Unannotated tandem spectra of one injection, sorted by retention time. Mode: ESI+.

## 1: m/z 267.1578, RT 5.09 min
MAJOR [above 10% of base peak]: m/z 249.153, 127.102, 179.136, 169.085, 109.101, 107.089, 175.114, 155.099, 189.040, 177.127, 213.080, 209.150, 207.126, 228.143, 203.092, 265.264, 265.161, 175.924, 252.084, 231.112, 183.037

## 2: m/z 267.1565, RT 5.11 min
MAJOR [above 10% of base peak]: m/z 267.159, 249.155, 193.129, 263.089, 265.241, 109.104, 227.117
MINOR [below 10%]: m/z 161.125, 187.095, 265.174, 204.056, 251.202, 251.161, 251.181, 239.145

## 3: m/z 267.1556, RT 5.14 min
MAJOR [above 10% of base peak]: m/z 267.156, 251.200, 139.104
MINOR [below 10%]: m/z 93.065, 209.112, 170.963, 245.043, 135.077, 225.181, 249.147, 155.105

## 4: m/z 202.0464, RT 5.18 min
MAJOR [above 10% of base peak]: m/z 202.046, 183.034, 156.141, 189.036, 139.107, 167.074
MINOR [below 10%]: m/z 183.925

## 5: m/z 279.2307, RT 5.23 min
MAJOR [above 10% of base peak]: m/z 279.227, 261.210, 181.125, 177.134, 200.144, 171.105, 261.132, 177.076, 181.096, 183.131, 187.152, 121.101, 141.076, 107.080, 126.134, 229.072, 262.183, 127.079, 195.132, 269.107, 210.166, 267.054, 165.055
MINOR [below 10%]: m/z 123.121, 233.200, 258.068, 111.085, 134.113

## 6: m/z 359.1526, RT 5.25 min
MAJOR [above 10% of base peak]: m/z 163.076, 179.069, 105.035, 163.029, 357.205
MINOR [below 10%]: m/z 159.102, 342.234, 164.085, 149.065, 314.215, 211.202, 303.214, 341.224, 299.112, 143.117, 189.117, 153.100, 99.084, 343.154, 211.932, 121.031, 319.169, 245.102, 181.076, 339.215, 109.093, 180.074, 333.183

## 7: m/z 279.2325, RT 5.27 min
MAJOR [above 10% of base peak]: m/z 95.083, 121.093, 243.213, 263.212, 107.088, 237.150, 277.154, 95.051, 135.121, 190.167, 173.105, 177.126, 95.064, 151.101, 170.025, 160.090, 109.099, 191.108, 277.217, 97.092, 124.108, 110.099, 260.238, 263.191, 91.058, 261.229, 181.103, 173.130

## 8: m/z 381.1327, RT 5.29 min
MAJOR [above 10% of base peak]: m/z 381.136, 379.237
MINOR [below 10%]: m/z 279.190, 121.093, 363.255, 177.006, 183.107, 373.244, 361.228, 179.100, 243.174, 364.300, 245.140, 247.125, 107.044, 167.108, 238.036, 299.198, 151.084, 173.154, 327.182, 214.956, 134.838, 378.896, 240.101, 315.208, 379.290, 259.096

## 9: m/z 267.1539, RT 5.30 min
MAJOR [above 10% of base peak]: m/z 267.156
MINOR [below 10%]: m/z 250.124, 265.168, 251.105, 231.077, 143.894, 251.167, 209.126, 231.210, 249.187, 141.128, 249.142, 244.133

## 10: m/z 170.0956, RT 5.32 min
MAJOR [above 10% of base peak]: m/z 170.096, 97.105, 123.111, 93.062, 115.064

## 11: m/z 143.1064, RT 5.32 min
MAJOR [above 10% of base peak]: m/z 125.091, 141.098, 100.991, 115.119, 98.098

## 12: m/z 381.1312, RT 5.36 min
MAJOR [above 10% of base peak]: m/z 379.120, 193.131, 379.225, 365.230, 356.081, 379.290, 95.054, 211.128, 230.054, 379.156, 245.035, 345.223, 253.139, 230.026, 233.049, 354.167, 195.094, 221.133, 111.048, 379.054, 165.126, 199.047, 325.233, 379.022, 95.086, 225.114, 364.254, 349.169

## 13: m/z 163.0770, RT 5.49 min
MAJOR [above 10% of base peak]: m/z 163.076, 105.036
MINOR [below 10%]: m/z 121.086, 122.103

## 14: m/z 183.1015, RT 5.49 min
MAJOR [above 10% of base peak]: m/z 183.099, 180.084
MINOR [below 10%]: m/z 95.052, 167.146, 165.096, 165.064, 97.954

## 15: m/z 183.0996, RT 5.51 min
MAJOR [above 10% of base peak]: m/z 183.098, 165.091, 167.137
MINOR [below 10%]: m/z 86.089, 98.063, 81.072, 147.093, 97.065, 166.117, 159.957

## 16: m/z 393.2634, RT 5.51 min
MAJOR [above 10% of base peak]: m/z 393.266, 391.218, 351.125, 239.145, 233.075
MINOR [below 10%]: m/z 375.228, 261.108, 307.172, 294.165, 331.207, 373.208, 150.028, 169.072, 253.177, 183.084, 217.062, 378.282, 241.106, 245.120, 382.240, 391.157, 253.153, 377.838, 285.192, 211.084, 295.175, 344.215, 282.079

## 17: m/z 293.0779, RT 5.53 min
MAJOR [above 10% of base peak]: m/z 293.080, 275.203, 149.059, 193.128, 291.192, 212.141, 93.070, 215.008, 274.180, 101.064, 177.113, 133.104, 291.252, 163.118, 109.070, 164.109, 110.884, 255.100, 275.178, 288.068, 177.133, 173.064, 161.092, 291.160, 178.022, 182.126, 205.193, 277.201

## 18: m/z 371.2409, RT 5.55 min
MAJOR [above 10% of base peak]: m/z 371.245, 369.250, 125.060, 163.076, 279.239, 161.057, 261.202, 81.075, 247.082, 119.091, 246.135, 245.046, 183.120, 189.118, 111.070, 97.107, 249.214, 199.179, 127.102, 369.319, 249.232, 295.167, 363.201, 321.205, 173.117, 177.092, 340.114, 289.131

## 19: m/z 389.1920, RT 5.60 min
MAJOR [above 10% of base peak]: m/z 389.195, 233.079
MINOR [below 10%]: m/z 387.281, 371.249, 387.159, 143.088, 327.280, 387.234, 235.070, 369.198, 192.098, 297.163, 213.062, 227.088, 105.073, 315.162, 387.056, 243.117, 165.058, 163.067, 132.061, 191.069, 317.280, 349.178, 324.284, 234.074, 340.101, 177.133

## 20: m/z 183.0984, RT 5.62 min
MAJOR [above 10% of base peak]: m/z 183.100, 164.150, 111.078
MINOR [below 10%]: m/z 141.962, 113.968, 165.088

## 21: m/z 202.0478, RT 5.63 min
MAJOR [above 10% of base peak]: m/z 171.030, 191.995, 87.021

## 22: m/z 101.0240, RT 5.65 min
MAJOR [above 10% of base peak]: m/z 101.022
MINOR [below 10%]: m/z 94.653

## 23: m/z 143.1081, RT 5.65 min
MAJOR [above 10% of base peak]: m/z 143.110, 125.094, 125.075, 126.105, 91.061

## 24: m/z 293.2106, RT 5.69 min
MAJOR [above 10% of base peak]: m/z 291.185, 165.126, 253.132, 133.112, 275.176, 173.132, 277.205, 291.250, 105.031, 201.161, 233.088, 254.140, 156.875, 105.073, 91.021, 167.144, 241.198, 274.166, 237.126, 178.093, 263.211, 221.067, 208.171, 99.044
MINOR [below 10%]: m/z 276.106, 174.127, 276.175, 268.110

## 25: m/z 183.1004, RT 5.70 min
MAJOR [above 10% of base peak]: m/z 147.021, 159.966, 144.940, 141.955, 165.166

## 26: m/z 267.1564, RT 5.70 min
MAJOR [above 10% of base peak]: m/z 267.157, 155.111, 251.173, 223.177, 249.141, 125.095
MINOR [below 10%]: m/z 225.080, 191.145, 224.126, 95.084, 155.081, 162.130, 114.994, 233.183, 214.986, 207.132, 99.048, 249.180, 265.257, 191.172

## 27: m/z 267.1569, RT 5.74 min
MAJOR [above 10% of base peak]: m/z 267.158, 251.201, 251.185, 249.140, 211.111, 98.984
MINOR [below 10%]: m/z 195.135, 249.117, 119.070, 228.813, 205.188, 249.226, 221.023, 223.127, 209.094, 215.020, 155.044, 250.135, 125.082, 251.141, 113.098, 259.046, 183.136, 151.105, 96.088

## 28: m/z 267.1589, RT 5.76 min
MAJOR [above 10% of base peak]: m/z 267.158, 231.205, 107.074, 251.185, 98.989, 206.199, 99.042, 80.917, 195.090, 81.071
MINOR [below 10%]: m/z 213.162, 249.212, 97.043, 165.061, 83.049, 191.104, 160.079, 261.291, 265.140, 172.114, 233.165

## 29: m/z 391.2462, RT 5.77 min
MAJOR [above 10% of base peak]: m/z 391.245
MINOR [below 10%]: m/z 171.084, 349.208, 149.100, 163.069, 349.173, 373.252, 147.098, 201.133, 215.153, 91.049, 175.076, 290.106, 376.267, 169.036, 261.144, 280.139, 263.286, 367.177, 350.163, 345.193, 97.047, 181.134, 389.186, 194.158, 333.203, 389.247, 271.101

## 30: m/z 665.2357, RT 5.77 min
MAJOR [above 10% of base peak]: m/z 337.105, 351.120, 338.107, 352.124, 352.091
MINOR [below 10%]: m/z 321.205, 663.393, 351.047, 353.083, 333.204, 350.186, 663.454, 349.205, 351.209, 224.114, 489.207, 353.127, 353.265, 225.156, 260.180, 181.114, 391.227, 167.102, 291.222, 394.161, 328.164, 334.220

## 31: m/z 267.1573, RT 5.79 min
MAJOR [above 10% of base peak]: m/z 267.159, 98.985, 250.173, 211.081
MINOR [below 10%]: m/z 215.151, 261.089, 211.115, 111.109, 226.014, 129.077, 196.141, 165.086, 155.034, 192.114, 243.116, 249.215, 215.179, 249.136, 205.168, 153.092, 149.097, 198.801, 220.159, 221.140, 217.888

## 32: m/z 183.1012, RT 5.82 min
MAJOR [above 10% of base peak]: m/z 183.099, 159.967, 165.000, 85.065, 113.060

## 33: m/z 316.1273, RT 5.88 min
MAJOR [above 10% of base peak]: m/z 149.060, 279.232, 150.058
MINOR [below 10%]: m/z 105.036, 297.244, 280.229

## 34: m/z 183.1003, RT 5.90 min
MAJOR [above 10% of base peak]: m/z 183.101, 98.102, 157.141, 167.100
MINOR [below 10%]: m/z 164.155, 159.962, 99.038, 173.098

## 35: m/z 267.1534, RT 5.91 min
MAJOR [above 10% of base peak]: m/z 267.157, 175.147, 133.054, 251.203, 111.045, 227.044, 207.178, 265.077, 232.198, 249.146, 205.200, 204.185
MINOR [below 10%]: m/z 112.933

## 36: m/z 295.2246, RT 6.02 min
MAJOR [above 10% of base peak]: m/z 295.221, 277.212, 179.148, 293.208, 121.095, 189.115, 133.102, 195.141, 293.180, 109.105, 171.116, 278.224, 209.153, 99.078, 179.124, 279.232, 183.140, 165.124, 125.081, 267.049, 259.215, 163.072, 105.036, 173.128, 277.158, 123.049, 177.108, 242.144

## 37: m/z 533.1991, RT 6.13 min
MAJOR [above 10% of base peak]: m/z 362.126, 163.074, 503.133, 399.113, 105.035, 363.134, 521.150, 381.097, 400.113, 504.142, 164.076
MINOR [below 10%]: m/z 160.992, 351.145, 179.003, 197.012, 522.158, 417.117, 215.022, 313.101, 531.376

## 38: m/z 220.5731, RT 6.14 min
MAJOR [above 10% of base peak]: m/z 163.074, 105.033, 107.043, 105.005, 149.010, 165.099, 219.027, 163.050, 215.019
MINOR [below 10%]: m/z 163.999, 159.061

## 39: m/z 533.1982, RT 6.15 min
MAJOR [above 10% of base peak]: m/z 362.121, 163.074, 503.135, 399.107, 105.033, 521.153, 521.124, 381.105, 363.134, 400.117, 160.988, 504.153, 197.009
MINOR [below 10%]: m/z 319.045, 164.079, 531.321, 503.057, 283.029, 504.111, 295.081, 531.373, 382.102, 301.118, 322.271, 505.143, 531.293, 179.004, 295.141

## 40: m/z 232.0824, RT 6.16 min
MAJOR [above 10% of base peak]: m/z 105.033, 197.011, 163.072, 215.027, 160.993, 106.047, 217.019, 191.069, 207.062

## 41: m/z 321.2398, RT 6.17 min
MAJOR [above 10% of base peak]: m/z 321.239
MINOR [below 10%]: m/z 99.118, 304.232, 263.236, 303.232, 207.155, 277.127, 151.092, 242.156, 191.086, 193.790, 281.241, 286.215, 319.295, 263.151, 148.110, 264.234, 318.894, 245.225, 263.214, 263.274, 177.162, 230.194, 163.140, 191.176, 245.199, 319.221, 249.127

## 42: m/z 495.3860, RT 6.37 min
MAJOR [above 10% of base peak]: m/z 495.382, 327.202, 133.085, 177.112, 257.250, 169.197, 301.283, 117.090, 297.245, 213.222, 493.296, 125.119, 89.065, 99.121, 133.058, 328.211, 177.084, 353.206, 89.044, 221.140
MINOR [below 10%]: m/z 283.179, 367.170, 107.075, 280.211, 163.111, 407.332, 409.252, 113.133

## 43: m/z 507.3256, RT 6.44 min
MAJOR [above 10% of base peak]: m/z 507.325, 327.209
MINOR [below 10%]: m/z 133.089, 177.111, 315.287, 277.211, 459.318, 254.133, 171.063, 505.326, 221.139, 342.279, 89.059, 411.366, 345.261, 293.212, 269.231, 421.239, 93.069, 461.267, 237.149, 320.231, 181.110, 327.140, 134.092, 196.102, 289.174, 504.294

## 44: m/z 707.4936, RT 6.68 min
MAJOR [above 10% of base peak]: m/z 707.491, 365.137
MINOR [below 10%]: m/z 366.138, 705.465, 337.113, 501.270, 355.258, 355.286, 367.147, 325.198, 369.262, 393.163, 321.250, 693.382, 331.181, 356.280, 427.955, 635.408, 225.124, 409.364, 410.220, 704.477, 402.267, 227.124, 406.283, 236.153, 409.273, 275.147

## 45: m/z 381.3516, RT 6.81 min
MAJOR [above 10% of base peak]: m/z 381.353, 145.098
MINOR [below 10%]: m/z 201.166, 185.128, 256.204, 241.200, 161.132, 91.052, 297.257, 159.117, 147.118, 157.092, 379.329, 163.152, 95.084, 97.098, 175.149, 363.280, 255.209, 227.183, 193.197, 106.061, 111.115, 251.181, 177.163, 123.101, 134.107, 233.213

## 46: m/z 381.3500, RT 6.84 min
MAJOR [above 10% of base peak]: m/z 381.354, 159.120
MINOR [below 10%]: m/z 133.105, 145.103, 213.139, 175.141, 201.160, 199.147, 185.129, 105.067, 173.118, 205.213, 85.106, 173.136, 197.008, 376.320, 261.251, 301.290, 97.097, 174.138, 241.209, 117.066, 171.121, 319.210, 205.136, 359.129, 91.057, 95.084

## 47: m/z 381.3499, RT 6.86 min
MAJOR [above 10% of base peak]: m/z 381.350, 145.103, 95.085, 191.088, 363.317, 233.141, 151.076, 156.088, 159.112, 339.233, 173.132, 379.343
MINOR [below 10%]: m/z 247.234, 282.323, 177.157, 208.109, 354.184, 379.306, 379.224, 81.071, 251.152, 309.093, 269.139, 182.038, 275.268, 141.079, 151.142, 161.109

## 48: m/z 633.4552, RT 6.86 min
MAJOR [above 10% of base peak]: m/z 633.457
MINOR [below 10%]: m/z 631.420, 337.101, 631.363, 337.067, 472.340, 365.146, 432.191, 630.231, 183.120, 352.256, 231.057, 289.169, 398.054, 366.157, 631.246, 291.216, 393.187, 399.199, 321.147, 349.192, 303.169, 81.030, 163.116, 309.180, 424.307, 479.377, 291.043

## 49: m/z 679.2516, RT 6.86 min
MAJOR [above 10% of base peak]: m/z 365.137, 677.481, 337.102, 366.142, 338.103
MINOR [below 10%]: m/z 367.146

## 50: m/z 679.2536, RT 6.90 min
MAJOR [above 10% of base peak]: m/z 365.135, 677.480, 337.103, 366.137, 338.110

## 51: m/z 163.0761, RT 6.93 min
MAJOR [above 10% of base peak]: m/z 163.079, 105.030
MINOR [below 10%]: m/z 88.005

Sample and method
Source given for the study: environmental samples
Mass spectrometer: maXis
Study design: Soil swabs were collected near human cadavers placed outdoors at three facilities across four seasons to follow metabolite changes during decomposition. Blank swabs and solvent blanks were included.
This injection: method: reverse phase C18, positive ESI, maXis II; material: soil swab near human cadaver; treatment: cadaver decomposition; setting: semi-arid steppe facility
Title: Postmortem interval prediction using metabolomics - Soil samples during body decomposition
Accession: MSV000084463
